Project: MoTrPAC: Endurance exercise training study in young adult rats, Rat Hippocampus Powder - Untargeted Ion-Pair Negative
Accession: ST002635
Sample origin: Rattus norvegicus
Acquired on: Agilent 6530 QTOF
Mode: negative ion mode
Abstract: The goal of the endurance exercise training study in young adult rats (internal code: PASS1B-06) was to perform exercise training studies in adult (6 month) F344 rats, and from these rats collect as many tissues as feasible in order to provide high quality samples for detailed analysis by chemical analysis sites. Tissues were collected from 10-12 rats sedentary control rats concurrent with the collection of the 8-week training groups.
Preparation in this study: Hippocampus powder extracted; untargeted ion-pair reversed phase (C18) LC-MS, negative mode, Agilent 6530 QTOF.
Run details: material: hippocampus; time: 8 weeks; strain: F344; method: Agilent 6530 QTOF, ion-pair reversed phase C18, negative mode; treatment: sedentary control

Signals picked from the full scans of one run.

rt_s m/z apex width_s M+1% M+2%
864 1028.013 1.6e3 17 - -
864 542.302 1.6e3 11 - -
864 1168.028 1.6e3 14 - -
864 1026.025 1.6e3 6 - -
864 1127.013 1.5e3 14 - -
864 1056.023 1.5e3 14 - -
864 1016.020 1.5e3 17 - -
864 1089.006 1.4e3 8 - -
864 1036.016 1.4e3 10 91 -
864 1093.011 1.3e3 11 - -
864 966.005 1.2e3 14 - -
864 1020.017 1.2e3 9 - -
864 141.013 9.1e2 11 - -
865 983.976 4.0e3 14 - -
865 1061.927 2.8e3 8 - -
865 1146.899 2.6e3 10 - -
865 1092.021 2.1e3 9 - -
865 1074.027 2.0e3 18 - -
865 1132.030 1.9e3 5 - -
865 1072.030 1.9e3 22 - -
865 1194.027 1.8e3 15 - -
865 1030.020 1.8e3 17 - -
865 787.231 1.6e3 8 - -
865 1060.021 1.4e3 8 84 104
865 1054.018 1.4e3 11 - -
865 570.317 1.4e3 9 - -
865 112.985 1.3e3 29 - -
865 1131.006 1.3e3 10 - -
865 928.014 1.3e3 16 - -
865 1139.015 1.2e3 12 - -
865 972.012 1.2e3 14 - -
865 491.309 1.0e3 13 - -
865 942.010 8.9e2 11 84 -
866 389.299 4.3e3 14 - -
866 872.204 1.8e3 8 - -
866 1104.025 1.8e3 7 - -
866 617.279 1.7e3 6 - -
866 1116.020 1.6e3 14 - -
866 327.189 1.6e3 11 - -
866 595.298 1.6e3 6 - -
866 1080.022 1.5e3 12 - -
866 1177.028 1.5e3 25 114 103
866 914.014 1.3e3 15 - -
866 976.024 1.3e3 23 - -
866 1058.016 1.3e3 8 87 -
866 648.318 1.2e3 7 - -
866 551.310 1.2e3 11 - -
866 1081.009 1.2e3 10 - -
866 942.024 1.2e3 26 - -
866 968.992 1.2e3 11 - -
866 937.997 1.1e3 13 - -
866 632.263 8.9e2 8 - -
867 891.975 3.8e3 10 28 -
867 379.147 3.4e3 9 - -
867 801.962 3.1e3 5 - -
867 475.304 2.7e3 7 - -
867 1042.156 2.1e3 6 - -
867 1048.023 2.0e3 16 - -
867 1186.035 1.8e3 17 - -
867 1142.025 1.8e3 8 93 -
867 1174.022 1.7e3 14 - -
867 1190.034 1.7e3 15 - -
867 957.179 1.6e3 6 - -
867 702.253 1.6e3 6 - -
867 1126.022 1.6e3 7 - -
867 1112.028 1.6e3 22 - -
867 1012.011 1.5e3 12 - -
867 976.003 1.5e3 7 - -
867 407.254 1.5e3 11 - -
867 998.018 1.5e3 21 74 -
867 1114.023 1.5e3 12 - -
867 1064.009 1.4e3 11 - -
867 545.270 1.4e3 11 - -
867 618.285 1.3e3 11 - -
867 1014.014 1.3e3 11 - -
867 996.014 1.2e3 23 - -
867 1036.997 1.2e3 9 - -
867 1127.125 1.2e3 7 - -
867 992.999 1.0e3 22 - -
867 471.991 1.0e3 13 - -
867 574.296 9.4e2 7 - -
867 402.287 9.1e2 11 - -
868 503.368 2.8e3 7 - -
868 412.305 1.6e3 7 - -
868 1002.010 1.4e3 19 - -
868 1106.998 1.3e3 8 - -
868 956.004 1.2e3 16 - -
868 1185.007 1.2e3 10 - -
868 469.017 1.1e3 14 - -
868 461.146 1.0e3 9 - -
868 920.003 1.0e3 11 - -
868 474.965 1.0e3 13 - -
868 972.999 9.6e2 11 - -
868 911.995 9.2e2 7 - -
869 1146.038 1.7e3 24 - -
869 1184.044 1.6e3 23 - -
869 1050.033 1.6e3 20 - -
869 1142.045 1.5e3 19 - -
869 995.014 1.2e3 14 - -
869 619.283 1.1e3 6 - -
869 1019.013 9.8e2 9 - -
870 544.268 2.9e3 14 - -
870 872.002 2.7e3 4 - -
870 1122.022 1.9e3 18 - -
870 498.283 1.9e3 13 - -
870 486.864 1.6e3 14 - -
870 1098.024 1.5e3 29 - -
870 1128.030 1.5e3 24 - -
870 1046.009 1.5e3 10 89 -
870 495.312 1.3e3 6 - -
870 1111.020 1.1e3 13 - -
870 556.268 1.1e3 12 - -
870 1063.002 1.0e3 10 - -
870 961.002 9.3e2 8 - -
871 1166.666 2.9e3 14 - -
871 130.943 2.5e3 28 - -
871 1040.014 2.3e3 14 - -
871 1152.044 1.6e3 14 - -
871 1162.035 1.5e3 9 - -
871 730.604 1.4e3 9 - -
871 1026.016 1.4e3 5 - -
871 1045.010 1.2e3 11 - -
871 978.015 1.1e3 16 - -
871 1121.008 1.0e3 8 - -
871 493.327 1.0e3 11 - -
871 936.013 9.9e2 13 - -
872 809.579 3.5e3 14 57 26
872 741.791 3.2e3 14 - -
872 489.356 2.5e3 3 - -
872 1150.033 1.6e3 15 - -
872 1024.007 1.5e3 17 - -
872 990.982 1.4e3 5 - -
872 868.044 1.4e3 20 - -
872 1143.037 1.3e3 12 - -
872 1020.026 1.1e3 18 - -
873 1036.030 1.4e3 13 - -
873 1192.050 1.4e3 10 - -
873 1058.038 1.3e3 8 - -
873 1032.021 1.2e3 6 - -
874 1078.029 1.5e3 13 - -
874 1102.038 1.4e3 18 - -
874 1052.032 1.4e3 13 - -
874 1082.043 1.3e3 11 - -
874 1167.037 1.3e3 13 106 -
874 1044.029 1.0e3 13 - -
875 572.313 3.7e3 11 - -
875 810.600 3.1e3 13 - -
875 1040.037 2.0e3 13 - -
875 551.323 1.5e3 9 - -
875 1104.041 1.4e3 12 - -
875 1116.041 1.4e3 10 80 -
875 1062.029 1.4e3 13 - -
875 1006.032 1.4e3 9 - -
875 1196.044 1.3e3 12 84 -
875 498.299 1.3e3 12 - -
875 1103.024 1.3e3 7 - -
875 1065.029 1.3e3 9 100 -
875 1028.034 1.3e3 9 - -
875 953.039 1.1e3 4 - -
875 1155.044 1.1e3 17 - -
875 1107.032 1.1e3 11 - -
875 1018.036 1.1e3 9 - -
875 467.285 1.1e3 9 - -
875 1145.034 1.1e3 7 - -
875 1121.035 1.0e3 11 - -
875 1010.033 9.6e2 5 - -
876 983.997 4.1e3 13 40 -
876 990.992 3.4e3 10 - -
876 1075.984 3.2e3 13 - -
876 586.327 1.8e3 9 - -
876 1038.028 1.6e3 13 - -
876 773.203 1.6e3 7 - -
876 401.898 1.5e3 9 - -
876 1180.048 1.5e3 8 - -
876 1182.054 1.4e3 6 - -
876 1092.034 1.4e3 16 - -
876 1108.043 1.4e3 4 - -
876 1096.040 1.3e3 13 - -
876 1148.041 1.3e3 12 86 -
876 1090.040 1.3e3 17 - -
876 566.276 1.3e3 4 - -
876 1151.049 1.2e3 4 - -
876 1179.036 1.2e3 5 - -
876 966.029 1.1e3 10 - -
876 990.031 1.1e3 12 - -
876 1075.028 1.1e3 11 - -
876 1163.033 1.0e3 6 - -
876 1054.038 1.0e3 12 - -
876 943.155 9.9e2 6 - -
876 1189.040 9.0e2 6 - -
877 397.150 3.6e3 10 - -
877 815.282 3.5e3 9 52 21
877 389.309 3.4e3 13 - -
877 518.270 3.1e3 9 37 -
877 767.450 2.7e3 8 50 -
877 985.235 2.7e3 9 49 -
877 1070.212 2.5e3 9 - -
877 1155.189 2.1e3 8 44 -
877 688.224 1.8e3 9 - -
877 279.163 1.7e3 5 - -
